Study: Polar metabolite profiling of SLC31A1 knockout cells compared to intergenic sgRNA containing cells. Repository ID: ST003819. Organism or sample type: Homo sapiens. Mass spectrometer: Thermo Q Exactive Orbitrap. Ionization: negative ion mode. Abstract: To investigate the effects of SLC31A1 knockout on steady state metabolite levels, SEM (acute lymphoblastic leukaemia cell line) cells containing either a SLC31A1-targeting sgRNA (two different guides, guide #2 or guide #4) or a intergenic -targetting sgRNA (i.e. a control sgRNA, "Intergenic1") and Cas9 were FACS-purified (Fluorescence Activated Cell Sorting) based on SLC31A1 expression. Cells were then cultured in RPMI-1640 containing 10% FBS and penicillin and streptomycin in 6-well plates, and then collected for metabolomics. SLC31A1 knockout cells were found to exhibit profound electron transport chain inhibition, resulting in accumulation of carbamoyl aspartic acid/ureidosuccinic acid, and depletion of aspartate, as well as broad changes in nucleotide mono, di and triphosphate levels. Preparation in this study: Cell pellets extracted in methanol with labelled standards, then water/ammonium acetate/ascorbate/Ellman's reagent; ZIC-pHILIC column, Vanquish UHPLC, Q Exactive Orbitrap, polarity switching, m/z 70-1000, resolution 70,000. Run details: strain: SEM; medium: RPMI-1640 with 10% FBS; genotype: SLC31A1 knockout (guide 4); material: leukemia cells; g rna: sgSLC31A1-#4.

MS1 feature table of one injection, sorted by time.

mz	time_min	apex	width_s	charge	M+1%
345.064	7.05	3.0e5	7	-	-
219.015	7.05	2.7e5	13	-	-
151.040	7.05	2.6e5	25	-	-
302.088	7.05	2.3e5	7	-	-
216.051	7.05	2.2e5	29	-	-
96.993	7.05	2.1e5	17	-	-
395.170	7.05	2.0e5	18	-	-
551.105	7.05	2.0e5	11	-	-
519.080	7.05	1.8e5	8	-	-
157.014	7.05	1.8e5	6	-	-
203.037	7.07	1.6e6	6	-	-
237.062	7.07	1.3e6	11	-	-
213.041	7.07	5.8e5	14	-	-
245.067	7.07	5.3e5	14	-	-
95.014	7.07	5.2e5	9	-	-
289.037	7.07	3.5e5	9	-	-
439.036	7.07	3.5e5	11	-	-
261.025	7.07	3.2e5	7	-	-
158.046	7.07	2.8e5	13	-	-
134.046	7.07	2.7e5	12	-	-
393.085	7.07	2.7e5	17	-	-
87.045	7.07	2.6e5	17	-	-
275.979	7.07	2.4e5	13	-	-
109.029	7.07	2.3e5	17	-	-
523.111	7.07	2.3e5	9	-	-
381.084	7.07	2.3e5	9	-	-
284.041	7.07	1.7e5	7	-	-
187.025	7.09	2.5e6	14	1	9
289.056	7.09	2.1e6	22	-	-
204.051	7.09	1.1e6	10	-	-
277.037	7.09	8.4e5	12	-	-
495.079	7.09	5.1e5	14	-	-
360.065	7.09	3.7e5	33	-	-
202.040	7.09	3.4e5	6	-	-
140.035	7.09	3.3e5	47	-	-
188.057	7.09	3.0e5	20	-	-
323.041	7.09	2.7e5	8	-	-
365.072	7.09	2.6e5	14	-	-
255.051	7.09	2.1e5	36	-	-
278.060	7.09	1.9e5	6	-	-
173.026	7.11	1.6e6	6	-	-
247.027	7.11	1.3e6	12	-	-
249.061	7.11	1.1e6	12	-	-
156.030	7.11	7.2e5	12	-	-
437.074	7.11	5.6e5	9	-	-
191.056	7.11	4.2e5	13	-	-
231.062	7.11	3.7e5	7	-	-
381.970	7.11	2.5e5	10	-	-
418.067	7.11	2.1e5	10	-	-
394.754	7.11	2.1e5	20	-	-
690.031	7.11	2.0e5	7	-	-
593.959	7.13	1.2e6	15	1	27
198.041	7.13	8.9e5	13	-	-
301.038	7.13	4.5e5	13	-	-
376.058	7.13	3.9e5	9	-	-
246.030	7.13	3.5e5	8	-	-
154.051	7.13	2.7e5	17	-	-
598.993	7.13	2.3e5	10	-	-
166.015	7.13	2.1e5	8	-	-
71.014	7.15	2.3e6	5	-	-
203.020	7.15	1.9e6	12	-	-
174.041	7.15	9.1e5	14	-	-
419.064	7.15	7.5e5	17	-	-
132.030	7.15	7.0e5	16	-	-
587.111	7.15	6.2e5	9	-	-
416.947	7.15	2.6e5	33	-	-
377.053	7.17	1.8e6	9	1	14
363.038	7.17	1.4e6	15	-	-
554.984	7.17	6.3e5	8	-	-
101.005	7.17	4.9e5	9	-	-
387.038	7.17	4.6e5	8	-	-
113.036	7.17	4.4e5	10	-	-
232.054	7.17	3.8e5	12	-	-
362.042	7.17	3.2e5	16	-	-
200.986	7.17	2.3e5	62	-	-
296.476	7.17	1.8e5	13	-	-
169.098	7.17	1.7e5	29	-	-
463.053	7.19	2.2e6	10	1	14
72.993	7.19	1.6e6	9	-	-
122.085	7.19	1.5e6	12	-	-
116.072	7.19	1.1e6	13	-	-
157.025	7.19	6.1e5	10	-	-
494.096	7.19	3.1e5	6	-	-
248.973	7.19	2.7e5	9	-	-
394.080	7.19	2.4e5	9	-	-
276.053	7.20	1.1e6	8	-	-
244.015	7.20	1.0e6	9	-	-
75.011	7.20	8.8e5	6	-	-
401.053	7.20	5.2e5	9	-	-
462.057	7.20	4.9e5	12	-	-
275.057	7.20	3.9e5	16	-	-
431.064	7.20	3.4e5	15	-	-
75.012	7.20	3.2e5	7	-	-
355.052	7.20	2.7e5	12	-	-
192.981	7.20	2.4e5	6	-	-
332.043	7.20	2.3e5	10	-	-
317.032	7.20	2.1e5	9	-	-
405.049	7.20	2.0e5	17	-	-
556.982	7.22	1.5e6	13	1	26
189.041	7.22	1.2e6	10	-	-
